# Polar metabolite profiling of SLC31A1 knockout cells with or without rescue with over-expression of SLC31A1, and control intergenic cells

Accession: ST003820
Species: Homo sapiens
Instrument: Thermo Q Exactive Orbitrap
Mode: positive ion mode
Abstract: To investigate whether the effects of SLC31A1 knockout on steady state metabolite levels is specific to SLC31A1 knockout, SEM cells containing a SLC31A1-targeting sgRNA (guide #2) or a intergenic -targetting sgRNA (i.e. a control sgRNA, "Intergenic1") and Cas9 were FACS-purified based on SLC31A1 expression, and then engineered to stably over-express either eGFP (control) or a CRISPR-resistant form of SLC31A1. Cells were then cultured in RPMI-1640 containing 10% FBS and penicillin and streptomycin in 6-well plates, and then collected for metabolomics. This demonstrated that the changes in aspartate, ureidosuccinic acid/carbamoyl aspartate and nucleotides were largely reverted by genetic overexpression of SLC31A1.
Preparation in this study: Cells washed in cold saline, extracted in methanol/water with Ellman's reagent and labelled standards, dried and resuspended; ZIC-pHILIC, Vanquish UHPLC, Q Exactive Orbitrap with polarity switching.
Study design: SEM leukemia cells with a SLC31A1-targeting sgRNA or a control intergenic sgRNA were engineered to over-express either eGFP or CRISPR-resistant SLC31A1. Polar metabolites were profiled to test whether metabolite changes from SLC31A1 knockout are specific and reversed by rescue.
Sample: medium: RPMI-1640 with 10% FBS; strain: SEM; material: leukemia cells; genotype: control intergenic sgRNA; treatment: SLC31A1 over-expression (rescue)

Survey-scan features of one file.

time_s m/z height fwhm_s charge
363 130.098 6.5e6 19 -
363 97.076 6.2e6 21 -
363 90.091 6.2e6 6 -
363 113.107 5.2e6 14 1
363 165.114 4.9e6 56 1
363 167.129 4.9e6 19 -
363 176.139 4.5e6 6 -
363 142.098 4.4e6 19 -
363 129.102 4.2e6 11 -
363 155.129 4.1e6 19 -
363 192.124 3.9e6 37 -
365 85.076 1.6e8 13 1
365 128.118 4.8e7 19 1
365 112.087 3.2e7 21 1
365 87.092 3.2e7 11 1
365 126.103 2.9e7 27 1
365 284.070 2.1e7 21 1
365 153.114 1.8e7 27 1
365 110.071 9.8e6 21 -
365 99.092 5.1e6 16 -
366 85.076 8.4e7 6 1
368 151.098 1.1e7 37 1
368 137.082 6.2e6 80 1
369 122.071 7.4e6 57 -
377 125.090 9.5e6 22 -
382 90.091 1.3e7 11 -
382 156.072 1.1e7 11 -
382 150.058 1.0e7 11 1
382 205.097 3.9e6 18 1
384 103.087 3.0e7 10 -
384 90.055 1.2e7 10 1
389 85.076 6.6e7 13 -
389 194.085 1.5e7 29 1
390 90.091 2.7e7 6 1
390 73.065 1.1e7 6 -
396 159.076 2.1e7 19 1
396 87.092 2.0e7 5 -
396 103.087 2.0e7 5 -
396 145.097 3.9e6 21 -
398 141.066 1.8e7 18 1
404 85.076 7.3e7 8 1
404 128.118 2.3e7 10 1
404 110.071 5.7e6 14 -
406 239.139 6.2e6 11 1
406 630.050 4.2e6 11 1
409 315.159 4.8e6 22 1
411 104.071 7.0e7 19 -
411 83.060 6.3e6 16 -
411 86.060 5.8e6 25 -
412 85.076 2.0e7 8 -
412 245.150 8.7e6 11 1
416 230.186 3.9e6 16 1
420 127.050 1.1e7 8 1
420 125.035 8.5e6 8 -
420 166.061 4.7e6 8 -
422 157.061 5.0e6 11 1
424 118.086 2.4e7 11 1
424 87.092 2.0e7 8 -
424 103.087 1.9e7 8 -
424 126.103 1.9e7 16 1
424 112.087 1.8e7 16 -
424 170.092 1.5e7 10 1
424 128.118 1.5e7 14 -
424 124.100 1.2e7 10 -
424 88.076 9.6e6 8 -
424 113.107 6.8e6 8 1
424 83.060 5.7e6 11 -
424 72.081 3.9e6 11 -
428 120.066 3.9e6 18 -
430 98.071 3.5e7 10 1
436 111.092 2.7e7 6 1
436 284.070 2.7e7 8 1
436 112.087 1.8e7 6 1
436 128.118 1.4e7 5 -
436 270.091 6.3e6 6 -
436 254.096 5.4e6 5 -
436 116.066 5.3e6 18 -
436 173.056 3.9e6 22 -
436 114.103 3.8e6 16 -
438 327.159 2.0e7 21 1
438 70.065 1.3e7 10 -
438 116.074 5.1e6 13 1
441 116.071 8.3e8 14 1
441 122.084 6.9e7 14 -
441 117.074 4.6e7 14 1
441 85.076 3.8e7 11 1
441 103.087 2.3e7 10 1
441 128.118 1.5e7 8 -
441 130.123 4.4e6 13 -
443 171.113 1.2e8 24 1
443 130.159 6.1e7 94 -
443 87.092 3.6e7 11 1
443 113.107 1.0e7 10 -
443 74.096 5.4e6 16 -
443 129.102 5.0e6 10 -
443 115.087 3.9e6 18 -
444 112.087 2.7e7 11 -
444 239.139 2.0e7 6 1
444 97.076 1.4e7 6 -
444 73.076 1.2e7 6 -
